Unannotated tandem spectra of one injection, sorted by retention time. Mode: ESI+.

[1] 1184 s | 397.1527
Ion m/z	int
101.023	9.3
103.950	10.9
110.971	9.7
147.000	9.2
160.149	8.3
161.951	7.5
176.164	6.8
181.106	7.5
191.869	6.8
198.917	9.3
202.917	31.7
208.908	80.8
214.846	30.0
214.958	23.6
220.885	9.2
221.111	27.7
231.171	11.7
233.960	16.3
234.036	100.0
234.120	6.8
235.937	37.0
244.891	10.4
257.073	9.3
268.839	47.0
276.835	23.6
286.325	6.8
286.842	10.2
303.068	8.0

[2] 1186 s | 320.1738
Ion m/z	int
100.048	100.0
105.027	46.0
116.968	8.3
118.042	15.9
120.915	19.2
121.899	7.3
122.950	21.4
125.063	20.2
127.879	6.4
135.989	18.3
142.947	17.7
148.841	5.2
156.953	28.3
158.967	6.3
159.914	16.3
170.104	7.3
186.919	15.6
189.049	8.7
189.222	4.1
193.829	8.9
198.079	4.1
199.944	18.2
202.905	27.6
202.959	4.6
205.050	11.9
208.264	4.6
248.917	4.7
264.026	4.4

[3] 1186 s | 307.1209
Ion m/z	int
105.068	10.6
115.054	5.4
118.039	40.1
121.099	8.4
126.983	5.7
133.068	52.0
134.061	11.0
135.006	10.9
145.028	6.2
145.063	11.4
146.036	31.9
160.053	8.3
160.951	5.4
161.061	66.9
162.068	5.0
174.035	26.8
184.898	4.8
189.058	32.0
196.961	6.8
202.028	33.3
202.910	14.1
203.035	8.8
213.049	10.9
217.053	100.0
218.056	18.0
243.064	6.7
244.880	8.1
302.867	5.4

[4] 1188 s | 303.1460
Ion m/z	int
100.928	24.4
101.035	56.6
108.015	41.8
108.962	16.1
109.961	23.6
112.970	53.5
113.980	14.3
120.955	20.8
123.086	82.2
126.945	14.9
128.057	33.1
130.935	21.2
132.083	22.4
138.069	13.7
140.962	15.5
146.041	54.2
147.110	22.0
158.033	66.0
161.064	100.0
171.052	17.9
173.050	19.7
179.034	33.5
180.869	33.7
180.918	31.5
186.067	56.7
188.881	28.9
202.026	79.9
217.052	85.0

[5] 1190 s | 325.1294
Ion m/z	int
104.012	5.2
106.944	27.8
116.976	6.0
117.964	5.1
118.837	10.6
121.102	9.7
126.943	26.9
131.014	14.6
133.068	13.8
136.928	25.9
138.964	6.5
152.948	19.3
153.018	9.3
158.077	36.0
162.999	6.6
184.903	12.0
188.932	10.3
200.925	15.2
202.110	7.0
202.910	100.0
208.913	29.9
219.886	34.2
220.922	88.4
240.883	6.3
244.873	14.6
280.882	17.3
310.958	5.6
322.823	31.9

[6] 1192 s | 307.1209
Ion m/z	int
105.068	5.1
118.045	14.8
128.061	4.1
128.944	6.2
133.069	12.0
134.004	5.5
134.072	4.4
140.951	5.0
144.917	4.9
146.037	16.5
149.036	5.1
160.055	7.2
161.061	21.6
162.063	4.3
173.022	5.1
174.032	9.1
180.916	8.3
186.062	5.1
189.052	24.2
190.055	12.1
202.027	62.6
203.031	7.7
217.049	100.0
218.059	10.8
229.054	9.2

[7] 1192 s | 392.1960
Ion m/z	int
100.050	100.0
109.101	12.2
123.042	29.8
124.083	44.1
125.933	17.5
133.031	8.2
136.056	62.9
139.114	13.0
139.917	10.2
150.010	28.1
160.950	12.7
164.885	5.8
183.008	43.7
185.919	23.1
195.037	5.8
196.969	10.6
198.055	7.5
204.965	18.0
210.015	11.4
215.940	9.8
241.922	9.8
250.829	8.5
255.142	42.8
255.187	13.8
256.831	24.0
264.902	8.2
294.837	6.6
299.848	53.8

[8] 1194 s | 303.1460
Ion m/z	int
100.047	24.8
106.012	11.8
106.041	39.7
108.964	60.1
110.958	9.1
112.964	15.1
115.051	42.4
116.067	64.0
118.046	61.8
120.951	12.4
123.014	19.9
124.937	17.1
131.050	73.8
133.062	100.0
140.966	10.7
144.910	33.7
146.039	74.5
151.043	8.5
158.873	8.5
160.044	8.1
161.053	18.1
174.044	13.3
174.895	9.6
189.059	80.1
202.017	62.0
217.046	54.2
243.055	37.4
249.884	22.7

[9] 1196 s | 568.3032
Ion m/z	int
100.050	100.0
103.072	18.7
137.060	5.0
160.941	4.5
184.069	9.4
185.084	16.7
236.069	14.4
237.097	22.2
241.992	6.7
255.911	9.5
260.149	4.6
277.141	8.9
311.281	4.5
355.147	8.3
379.988	16.1
398.940	5.9
413.807	4.3
430.982	6.3
434.526	5.4
456.211	9.8
507.965	4.4
514.541	6.9
543.660	14.3
557.534	4.9
566.130	15.2

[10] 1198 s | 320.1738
Ion m/z	int
103.943	23.1
110.920	40.3
119.087	38.1
121.884	66.6
125.100	62.7
125.993	44.8
130.058	16.5
133.066	100.0
136.920	17.3
142.982	42.2
148.954	36.9
153.019	19.8
155.008	55.0
155.882	58.3
156.954	64.0
157.117	47.0
159.049	99.9
159.897	19.5
160.915	43.9
176.907	24.5
184.899	47.3
187.092	47.6
189.051	28.5
198.082	26.6
198.870	25.1
198.932	23.3
202.907	54.4
220.922	63.3

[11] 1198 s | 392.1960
Ion m/z	int
100.045	19.3
100.071	8.6
102.032	10.3
123.045	12.9
139.002	80.4
147.115	12.7
149.056	28.1
150.054	51.1
156.950	37.4
157.006	31.1
171.902	20.2
172.919	18.2
176.889	27.8
177.081	63.0
186.911	39.5
188.923	100.0
193.951	38.9
216.061	24.2
219.831	40.6
220.912	24.3
237.079	32.0
258.873	34.7
274.824	16.6
274.928	37.3
277.865	60.5
280.886	26.0
289.890	16.5
319.993	9.1

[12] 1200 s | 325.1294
Ion m/z	int
100.996	7.6
105.070	19.1
105.953	13.9
107.066	4.1
114.005	21.3
116.884	4.5
121.022	20.9
134.966	5.9
139.912	39.0
156.955	4.8
160.963	10.7
160.991	11.0
162.926	18.0
169.973	40.7
176.890	7.3
182.864	5.5
186.781	4.0
186.909	18.9
196.961	14.1
201.907	4.1
202.911	100.0
203.088	5.2
203.173	12.3
204.909	9.2
208.088	4.4
211.110	8.6
220.913	37.3
315.150	4.1

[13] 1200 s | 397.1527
Ion m/z	int
112.969	17.1
123.032	100.0
123.088	15.9
142.938	38.6
153.021	55.6
175.115	13.1
180.934	89.1
194.901	18.1
206.887	72.0
209.903	33.4
215.880	25.3
219.060	29.5
220.917	11.1
223.260	13.1
238.863	49.4
247.027	27.8
249.071	29.0
260.900	26.6
262.891	34.3
264.857	10.2
276.821	13.1
276.908	36.2
280.890	13.1
290.891	25.4
304.912	16.7
320.826	53.2
344.845	44.3
377.946	24.7

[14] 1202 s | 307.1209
Ion m/z	int
103.045	11.8
105.073	19.1
115.056	21.3
116.968	7.8
118.040	43.9
128.940	8.4
133.065	17.2
133.999	27.7
134.069	9.8
145.066	7.2
146.037	29.2
146.920	7.2
158.037	13.1
161.059	69.4
174.053	9.2
175.038	10.8
177.061	12.6
184.903	11.0
189.054	38.7
190.057	9.6
202.026	32.2
202.906	14.9
203.033	14.0
207.100	8.3
217.051	100.0
218.054	27.2
219.057	10.3
229.054	9.9

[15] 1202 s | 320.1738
Ion m/z	int
100.046	100.0
101.086	4.8
104.974	4.7
112.963	52.5
128.051	23.1
128.967	19.2
130.898	13.6
132.971	7.7
140.956	6.8
142.950	43.9
144.940	25.0
153.072	5.7
156.967	8.6
159.814	5.3
160.910	8.9
162.912	5.7
167.869	32.0
180.869	4.9
183.916	18.6
186.922	14.5
193.898	5.4
200.921	25.7
201.048	11.3
217.051	5.2
274.082	23.6
286.256	4.7
289.118	5.3
303.889	5.5

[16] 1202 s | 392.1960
Ion m/z	int
100.048	100.0
100.087	5.7
101.063	8.9
101.948	28.4
108.968	31.4
144.927	8.4
166.100	20.6
166.973	19.7
170.866	11.4
172.224	6.9
174.976	17.0
176.059	5.1
176.163	5.1
176.903	10.0
176.974	34.8
180.873	34.9
180.915	6.7
202.907	31.3
213.164	12.2
216.950	21.7
242.889	17.1
258.855	41.4
272.818	30.6
290.879	6.4
317.952	12.2
321.976	7.2
342.170	4.5
355.425	6.1

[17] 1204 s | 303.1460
Ion m/z	int
103.052	16.0
108.963	15.6
109.960	29.0
118.039	16.6
120.956	15.9
122.949	19.3
128.034	18.2
131.051	57.2
133.063	35.1
143.032	19.3
143.923	15.9
146.042	28.8
150.956	19.2
151.043	16.8
154.008	37.2
160.957	21.4
161.059	70.2
174.029	39.7
174.059	17.6
180.907	29.8
182.080	44.1
184.072	35.3
189.059	27.7
196.967	15.0
199.025	15.8
202.028	100.0
217.053	65.9
227.087	37.0

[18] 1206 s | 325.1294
Ion m/z	int
103.134	11.9
106.973	24.0
116.977	97.8
117.905	41.5
124.945	36.6
128.896	10.0
141.031	9.9
143.920	32.6
148.141	11.1
158.873	25.7
166.912	64.2
175.887	20.1
175.985	34.9
178.961	16.9
179.036	79.6
184.889	10.1
187.911	17.0
190.891	17.8
200.917	48.4
201.813	15.8
201.919	13.6
202.908	100.0
214.895	26.0
220.920	71.9
238.025	34.1
262.888	51.4
290.898	13.4
295.696	9.9

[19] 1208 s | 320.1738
Ion m/z	int
100.048	99.2
100.958	21.2
101.949	18.3
106.959	17.6
112.971	17.7
121.101	14.4
126.074	38.3
128.945	22.8
132.913	20.6
133.039	16.4
146.925	29.9
149.025	55.9
156.960	100.0
160.945	24.9
164.967	24.8
171.065	22.5
177.992	20.4
180.862	19.9
180.913	19.0
180.962	26.3
180.995	16.5
182.907	12.3
184.908	29.0
186.914	13.4
189.910	11.7
195.028	13.4
202.912	83.9
205.833	38.0

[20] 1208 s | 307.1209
Ion m/z	int
100.924	4.5
102.996	5.3
103.058	10.4
112.969	6.2
115.054	9.7
118.042	40.1
131.051	11.1
133.066	34.1
133.994	6.3
139.029	6.0
146.036	31.5
146.926	7.0
156.059	8.8
159.085	5.0
161.062	75.4
174.038	12.0
181.071	7.5
186.029	4.7
188.931	4.9
189.061	27.6
202.028	48.1
203.033	7.7
214.859	9.0
217.051	100.0
218.059	16.8
220.917	4.5
229.054	5.5
300.911	4.6

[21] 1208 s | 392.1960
Ion m/z	int
100.047	100.0
100.077	37.7
100.118	13.3
108.041	15.5
126.972	14.8
166.860	24.2
168.107	22.5
176.933	26.0
188.894	12.5
194.926	39.4
200.954	18.3
201.811	17.3
201.886	24.6
203.930	64.1
218.863	40.5
232.872	23.5
240.107	15.9
240.883	13.5
256.768	15.4
258.904	32.6
262.889	33.7
269.885	27.3
270.094	21.1
276.954	12.1
280.897	26.3
282.006	33.5
297.147	30.8
299.119	17.2

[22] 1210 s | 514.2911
Ion m/z	int
100.006	10.5
100.048	100.0
107.012	33.5
123.051	19.9
165.090	9.6
197.089	11.8
215.128	48.9
231.224	11.6
253.936	12.3
255.717	10.0
263.125	23.1
283.923	9.7
294.294	27.9
306.148	88.4
319.373	19.9
319.732	10.9
336.908	65.4
344.077	19.1
344.918	15.8
360.251	9.8
360.955	12.0
365.797	10.8
397.855	24.3
408.188	63.0
425.869	9.9
430.774	11.7
431.421	9.6
489.997	9.8

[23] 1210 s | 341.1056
Ion m/z	int
117.001	15.6
117.148	5.9
122.096	12.3
130.949	26.1
133.949	29.5
134.954	39.3
135.067	10.1
136.039	18.3
141.046	10.2
150.951	7.6
166.870	34.5
168.875	14.8
172.924	28.8
178.957	22.9
180.874	14.9
183.906	14.5
184.897	51.7
188.933	31.0
194.877	10.6
198.886	32.2
201.897	20.2
202.914	64.0
211.958	11.0
220.920	100.0
237.993	18.3
247.050	17.8
264.798	32.8
321.189	11.7

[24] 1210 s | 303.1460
Ion m/z	int
100.060	60.3
108.968	34.4
109.967	43.2
111.014	17.0
111.957	7.6
112.963	48.0
115.042	20.1
120.952	54.7
125.977	30.6
131.002	27.7
132.921	45.7
133.004	7.4
135.052	67.7
146.851	8.2
159.044	27.0
173.922	8.5
179.040	100.0
180.056	28.6
199.039	12.2
199.062	10.3
202.902	24.1
216.063	12.3
251.995	14.1
252.305	7.4
253.998	9.3
257.137	7.5
265.922	59.3
282.785	6.7

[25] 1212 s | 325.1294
Ion m/z	int
109.066	11.5
111.020	26.8
111.895	7.8
122.943	45.6
126.873	13.1
128.965	18.7
129.017	30.5
134.033	44.6
134.894	18.6
136.879	22.8
139.921	13.7
144.915	21.4
146.962	12.3
147.964	8.5
159.079	17.9
163.046	7.3
178.900	7.7
186.913	11.8
188.902	28.4
198.935	10.2
202.913	100.0
208.934	14.2
220.919	26.4
226.935	10.2
236.945	13.5
264.880	11.4
294.096	18.0
298.120	6.3

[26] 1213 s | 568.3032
Ion m/z	int
100.047	100.0
101.053	25.3
101.938	5.3
133.032	63.9
133.870	5.3
171.083	64.3
210.902	6.8
226.814	6.7
263.798	5.9
281.134	48.9
302.896	6.9
309.109	16.7
312.869	7.4
343.268	6.2
363.776	12.6
367.201	6.2
382.091	6.2
386.874	15.2
389.260	8.9
409.209	10.5
416.781	7.7
426.027	5.3
426.866	10.4
451.835	66.1
464.861	5.9
526.259	15.8
530.486	6.0
546.938	13.2

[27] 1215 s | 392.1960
Ion m/z	int
100.051	89.2
120.064	16.8
149.066	40.6
158.904	39.4
166.098	39.3
169.075	55.2
170.049	24.0
185.067	14.5
198.956	16.0
203.157	61.5
206.879	41.0
211.002	16.7
214.041	39.3
215.947	12.6
219.835	12.2
227.145	14.7
233.033	53.4
240.070	28.6
244.878	47.6
255.952	34.0
256.903	48.3
257.093	46.1
258.895	36.1
280.894	20.9
283.127	100.0
291.833	12.2
292.863	13.8
320.857	12.7

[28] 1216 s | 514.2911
Ion m/z	int
100.111	7.4
101.057	9.4
129.040	23.7
133.092	54.1
134.089	11.5
136.061	32.1
173.047	7.9
181.085	28.8
189.996	46.2
191.951	37.7
191.992	13.5
235.102	7.5
252.054	10.6
255.062	35.0
264.053	27.8
266.988	21.6
288.860	27.0
317.831	100.0
320.887	14.4
320.949	7.2
339.891	20.3
356.310	7.2
365.937	22.3
383.926	9.4
397.736	39.9
408.054	9.8
409.865	8.0
506.762	8.6

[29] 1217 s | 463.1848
Ion m/z	int
100.048	8.2
103.061	7.9
166.093	18.9
204.093	13.0
209.034	11.8
214.089	14.1
216.075	9.8
240.106	16.0
245.009	6.7
266.890	14.1
276.880	7.8
277.026	21.1
279.123	9.0
282.926	18.6
283.119	100.0
285.183	6.2
286.808	6.9
289.112	12.2
299.114	35.2
299.727	7.1
299.941	14.6
300.864	31.0
304.800	21.2
308.885	9.3
311.140	18.9
365.090	19.9
417.076	13.5
445.268	6.1

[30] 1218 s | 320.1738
Ion m/z	int
100.047	100.0
101.053	19.9
108.957	15.1
122.043	22.4
127.087	13.1
147.905	34.9
150.916	25.0
162.834	11.4
163.835	47.8
176.962	28.6
177.025	28.0
177.068	6.8
182.906	9.9
184.840	4.5
184.887	21.1
188.910	21.5
197.927	9.6
212.103	5.2
215.063	26.8
215.102	5.9
242.901	6.8
258.083	8.3
280.827	5.2
283.811	25.2
292.162	13.0
294.821	8.3
309.194	5.8

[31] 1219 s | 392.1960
Ion m/z	int
100.053	100.0
100.858	26.0
101.051	14.8
119.036	31.9
127.963	14.8
128.052	49.5
137.057	20.4
197.063	20.5
199.897	30.3
212.072	39.3
217.044	23.3
218.044	43.9
240.859	22.9
242.081	71.6
244.908	13.8
255.117	33.0
255.838	16.1
256.109	28.4
269.095	31.5
271.224	17.4
278.901	47.5
282.913	38.5
290.131	20.1
298.357	53.8
299.128	47.0
300.130	26.8
320.121	26.1
335.065	25.4

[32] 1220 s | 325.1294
Ion m/z	int
101.020	26.1
102.967	26.7
106.969	18.2
112.978	48.8
121.105	14.3
123.083	11.9
124.885	13.2
127.884	13.0
128.874	41.9
130.957	26.1
132.932	8.1
138.918	26.6
140.912	9.6
148.087	8.9
153.053	11.5
160.957	25.8
161.048	55.9
166.944	27.1
170.869	19.0
171.859	18.5
184.916	14.2
186.909	37.0
188.896	17.1
195.070	27.1
202.911	100.0
204.904	18.4
220.924	87.9
238.871	12.1

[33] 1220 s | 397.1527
Ion m/z	int
107.036	33.0
119.082	10.5
136.060	34.3
146.918	10.7
160.838	9.5
161.045	41.4
162.073	54.0
170.939	14.8
177.131	47.8
183.012	12.5
190.034	23.4
192.843	28.1
200.945	28.9
202.915	17.0
207.041	9.6
209.931	15.8
212.889	9.2
215.868	16.2
216.918	54.5
220.921	100.0
230.898	10.8
251.885	26.9
253.854	10.7
269.853	13.4
276.062	9.6
281.841	36.7
300.959	43.4
304.845	65.9

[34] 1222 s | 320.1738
Ion m/z	int
100.048	100.0
106.900	10.7
108.973	35.9
117.028	18.4
118.924	23.1
120.889	16.1
120.957	45.0
121.072	12.5
125.068	42.4
128.999	11.8
132.916	18.5
140.960	33.6
142.955	88.8
156.955	52.0
171.983	11.2
172.942	29.7
176.965	17.5
184.894	24.4
191.006	41.2
196.983	9.9
198.056	18.8
198.944	36.8
202.898	53.5
205.815	55.4
223.131	25.9
229.046	54.2
236.954	24.8
308.721	13.4

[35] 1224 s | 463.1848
Ion m/z	int
151.036	9.9
159.109	7.1
167.051	22.8
220.911	12.2
225.077	12.3
247.128	8.5
254.089	13.7
255.080	18.5
255.125	15.1
256.124	15.0
270.806	7.9
274.873	8.8
278.151	7.4
282.038	7.3
282.916	6.9
283.123	100.0
284.124	27.2
285.126	7.1
301.811	9.9
309.851	7.6
312.153	10.3
334.832	6.2
345.008	13.2
346.877	6.2
365.079	16.7
366.101	18.4
367.089	7.3
437.932	6.0

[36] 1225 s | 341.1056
Ion m/z	int
112.029	20.4
113.975	54.2
121.960	21.8
124.031	30.5
126.878	13.2
127.874	32.6
132.967	40.4
140.954	35.1
143.004	27.0
143.088	15.0
156.885	16.2
159.914	26.0
178.953	25.2
179.869	26.6
181.957	39.2
184.904	100.0
202.902	49.0
204.947	19.8
206.943	9.8
211.071	44.9
216.864	18.5
218.934	17.7
220.928	20.3
221.185	18.5
221.933	11.4
222.880	19.8
309.038	12.6
337.149	14.8

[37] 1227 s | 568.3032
Ion m/z	int
100.049	100.0
101.049	55.1
126.054	21.2
164.075	30.7
167.083	8.1
169.213	9.1
195.069	11.1
198.210	31.6
208.074	11.8
231.886	9.6
248.139	10.1
275.165	8.2
289.917	9.1
301.227	66.6
304.840	13.1
343.815	30.7
347.176	49.6
348.917	23.4
352.927	65.7
353.994	8.6
364.116	15.2
373.853	13.1
376.781	16.1
390.209	16.1
404.809	40.9
411.684	11.2
441.933	8.1
515.166	7.9

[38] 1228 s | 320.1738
Ion m/z	int
100.054	25.3
100.932	21.4
108.915	13.7
109.955	20.0
113.950	18.3
118.091	51.5
119.019	13.3
120.086	23.6
129.004	9.5
134.040	31.7
136.052	10.1
140.963	18.2
155.980	23.7
156.137	4.8
162.948	24.7
169.947	46.0
180.971	15.4
189.040	12.6
197.951	7.7
198.926	9.7
200.112	16.4
202.912	100.0
203.032	17.7
205.805	10.7
216.918	6.2
218.019	8.3
259.834	5.1
310.844	9.4

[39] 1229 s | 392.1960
Ion m/z	int
100.049	100.0
106.067	51.8
125.062	27.4
127.875	29.7
130.063	44.7
131.930	32.4
136.059	49.8
152.905	44.9
154.950	31.6
164.870	43.6
179.052	51.4
181.838	15.2
198.897	27.7
202.875	46.4
217.069	77.6
227.089	12.3
229.910	88.8
229.957	26.7
231.043	19.5
257.099	24.5
270.883	12.4
275.896	17.7
282.887	30.9
284.130	14.9
294.853	59.1
299.111	28.5
310.190	18.3
322.855	21.2

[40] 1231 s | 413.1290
Ion m/z	int
112.856	28.6
113.101	76.2
113.153	18.7
126.950	35.7
139.046	37.6
140.911	100.0
142.928	30.5
146.937	37.2
174.183	14.8
180.860	76.2
194.900	25.3
195.110	61.6
197.084	11.1
202.923	11.9
215.845	49.3
217.932	35.1
220.929	18.9
228.919	36.5
235.116	62.4
246.917	23.3
247.841	11.5
253.936	58.6
272.849	16.2
280.884	23.0
282.883	86.9
317.187	10.6
351.330	12.1
405.819	26.2

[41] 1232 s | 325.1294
Ion m/z	int
103.000	36.2
125.056	9.1
128.872	19.3
132.903	7.1
132.970	16.7
134.962	9.5
138.997	27.8
140.909	23.8
143.080	10.3
144.046	15.7
145.083	11.6
148.122	8.5
155.869	6.8
156.890	10.1
157.043	12.9
160.913	15.9
173.011	13.8
175.894	20.3
184.905	31.8
190.948	16.6
202.913	100.0
204.876	9.7
205.188	8.7
209.880	9.4
220.919	20.0
244.874	11.3
262.902	12.3
290.944	14.0

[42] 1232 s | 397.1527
Ion m/z	int
100.948	68.9
108.970	39.0
136.934	13.0
140.919	16.3
149.124	92.0
158.087	13.9
166.929	55.5
169.050	15.2
169.070	12.1
173.091	12.4
175.053	41.7
186.921	37.0
189.048	20.0
192.936	22.5
196.981	11.6
220.922	43.0
223.884	11.1
223.943	32.0
228.878	22.1
228.931	10.1
236.892	9.3
254.177	16.5
272.838	20.4
286.854	80.2
299.866	100.0
302.874	9.3
304.720	9.2
392.995	12.0

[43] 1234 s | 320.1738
Ion m/z	int
100.052	100.0
115.052	37.0
125.925	48.7
127.000	16.7
138.967	50.7
140.951	38.2
152.991	27.8
171.073	11.2
177.051	12.5
183.914	9.5
184.900	26.2
184.932	13.1
189.818	9.6
190.946	11.9
192.940	38.5
196.961	18.2
198.932	11.7
200.920	15.7
202.910	66.2
203.039	56.9
203.981	38.0
217.052	50.9
220.926	36.2
230.057	16.8
249.095	14.5
276.160	19.1
292.175	24.3
304.846	21.7

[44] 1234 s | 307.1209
Ion m/z	int
103.054	11.2
107.049	8.7
115.058	7.0
118.042	14.5
119.012	7.2
132.956	7.7
133.065	32.2
133.999	22.1
134.069	9.0
146.038	28.2
151.058	7.6
156.953	6.4
161.059	83.0
162.063	13.5
172.922	6.1
174.031	17.4
175.031	7.5
176.038	7.8
178.120	5.9
184.930	10.4
189.057	36.8
202.027	100.0
203.040	11.6
215.031	6.7
217.052	56.0
218.054	14.0
229.058	5.8
266.847	8.2

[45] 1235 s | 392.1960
Ion m/z	int
100.046	100.0
100.104	12.1
101.045	39.0
101.065	30.5
144.935	40.4
154.994	49.4
156.881	48.5
161.094	94.4
165.068	33.9
170.024	12.2
172.931	16.9
174.986	15.4
212.822	20.3
214.134	29.2
217.898	67.3
228.063	17.4
228.204	13.7
230.108	16.4
244.877	11.6
256.099	42.3
269.814	20.1
272.895	21.9
275.936	17.1
292.806	20.3
292.857	17.8
303.800	47.6
318.829	60.9
363.743	11.1

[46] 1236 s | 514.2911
Ion m/z	int
100.044	55.7
101.063	100.0
105.069	34.4
109.101	23.3
127.031	12.2
148.154	10.4
161.080	62.1
221.111	63.1
224.986	25.2
243.124	41.3
253.900	9.5
286.075	10.8
294.824	9.3
298.091	26.9
302.223	8.5
303.261	9.8
320.919	49.9
324.993	8.6
336.147	46.9
337.077	25.7
347.204	37.4
349.067	19.4
361.003	39.7
382.771	11.2
421.125	26.7
444.042	12.2
486.813	10.8
507.106	8.0

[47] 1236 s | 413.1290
Ion m/z	int
100.114	45.8
116.076	65.2
118.930	9.7
121.104	19.6
121.130	14.6
141.072	38.9
150.062	44.9
172.860	19.1
202.905	100.0
203.900	62.0
208.178	11.8
213.034	24.9
217.054	10.3
220.918	19.2
224.120	17.3
237.922	49.0
241.123	13.0
253.875	7.3
257.119	8.5
268.845	64.2
280.818	37.2
284.843	46.5
288.024	15.4
290.860	18.1
311.913	7.3
370.289	7.2
385.299	8.9

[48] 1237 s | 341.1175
Ion m/z	int
100.972	100.0
115.007	41.4
118.074	16.0
120.952	39.0
122.945	31.1
128.105	9.6
129.067	60.1
140.956	58.3
148.919	35.7
152.152	9.5
162.112	28.6
167.074	14.9
168.919	44.9
168.984	40.3
180.943	41.1
184.903	35.8
196.963	20.7
197.862	51.7
202.910	89.5
205.980	10.7
208.933	42.7
220.920	28.6
224.906	22.2
225.885	8.7
234.113	25.3
250.996	13.7
258.771	18.1
305.950	27.5

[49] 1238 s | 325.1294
Ion m/z	int
113.003	5.6
121.128	6.6
122.934	30.9
124.999	28.2
126.873	13.2
128.940	28.0
129.073	5.6
132.965	16.9
133.924	23.9
133.955	10.8
142.920	5.2
160.964	6.5
169.025	9.5
170.869	17.4
184.894	11.4
196.958	18.3
200.916	11.3
202.912	100.0
206.913	14.8
210.091	24.8
216.923	6.1
219.882	23.0
220.926	12.4
221.101	6.1
221.930	5.6
244.881	20.3
249.089	5.6
297.185	5.7

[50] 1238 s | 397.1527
Ion m/z	int
109.964	25.2
113.889	7.2
120.083	77.1
121.048	33.3
137.135	10.2
138.910	53.0
141.066	11.3
156.958	33.2
161.909	40.1
162.189	9.5
165.938	6.5
168.069	10.2
188.924	53.7
207.172	6.3
220.926	65.8
221.103	5.6
223.882	10.4
227.072	5.7
231.885	15.7
237.066	12.5
244.929	100.0
245.127	5.8
262.886	47.9
272.856	21.2
282.874	63.5
284.861	7.1
325.024	6.3
356.797	19.7

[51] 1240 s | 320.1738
Ion m/z	int
100.050	33.5
101.046	84.8
107.086	61.1
112.963	21.7
114.946	100.0
117.996	31.4
122.952	30.1
125.064	29.1
129.065	22.9
142.942	44.0
144.911	22.1
150.895	31.6
152.992	40.0
158.876	66.7
173.081	69.4
175.050	30.8
178.970	17.5
183.038	15.0
184.907	20.6
186.915	22.2
195.023	32.3
196.969	66.4
199.935	39.3
202.911	92.3
216.041	23.8
220.911	20.1
223.148	13.7
257.085	28.7

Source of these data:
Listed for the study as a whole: Human, Rat, Mouse, Monkey
Instrument: 6530 QTOF/MS
Material: liver microsomes
Time: 4 h
Title: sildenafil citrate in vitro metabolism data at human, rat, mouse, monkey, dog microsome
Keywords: sildenafil, liver microsome, metabolite, metabolism
